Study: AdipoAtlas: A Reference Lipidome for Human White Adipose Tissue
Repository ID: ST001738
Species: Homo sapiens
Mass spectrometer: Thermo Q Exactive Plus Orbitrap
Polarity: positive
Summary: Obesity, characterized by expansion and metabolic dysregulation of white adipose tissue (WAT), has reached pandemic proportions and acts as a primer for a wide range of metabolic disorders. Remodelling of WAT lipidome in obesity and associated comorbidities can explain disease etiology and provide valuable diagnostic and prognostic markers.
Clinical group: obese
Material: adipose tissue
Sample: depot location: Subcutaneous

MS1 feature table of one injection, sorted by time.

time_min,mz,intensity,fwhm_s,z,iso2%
17.15,782.075,7.5e5,15,-,-
17.15,311.258,7.0e5,16,-,-
17.15,757.624,6.8e5,11,-,-
17.15,313.273,5.2e5,13,-,-
17.15,539.467,5.2e5,13,-,-
17.17,146.980,2.8e6,4,-,-
17.17,722.560,8.7e5,12,-,-
17.17,811.604,3.9e6,17,1,-
17.17,754.652,4.8e5,5,-,-
17.19,718.564,1.4e6,14,-,-
17.19,783.078,4.9e5,8,-,-
17.20,547.472,2.5e6,20,1,-
17.20,177.055,1.8e6,14,-,-
17.20,114.092,1.2e6,10,-,-
17.20,774.589,1.2e6,18,-,-
17.21,214.084,1.3e6,7,-,-
17.24,141.000,4.8e6,3,-,-
17.24,146.980,2.8e6,4,-,-
17.24,214.095,1.5e6,9,-,-
17.25,184.073,3.4e6,6,-,-
17.25,768.551,6.8e5,19,-,-
17.26,814.571,3.1e6,16,1,15
17.26,766.537,1.3e6,16,-,-
17.26,856.543,9.7e5,11,1,-
17.26,743.605,5.7e5,14,-,-
17.27,796.584,2.4e6,14,-,-
17.27,804.529,1.1e6,16,1,17
17.27,711.566,5.4e5,10,-,-
17.28,738.540,8.9e5,17,1,-
17.30,141.000,4.6e6,8,-,-
17.30,744.590,7.7e5,4,-,-
17.30,214.085,1.3e6,9,-,-
17.31,584.515,6.9e5,17,-,-
17.32,214.084,1.6e6,7,-,-
17.32,215.096,4.9e5,10,-,-
17.33,603.438,6.4e5,11,-,-
17.35,583.512,2.8e6,18,-,-
17.36,587.464,3.7e6,11,1,-
17.36,118.065,1.9e6,11,-,-
17.36,797.588,1.4e6,10,-,-
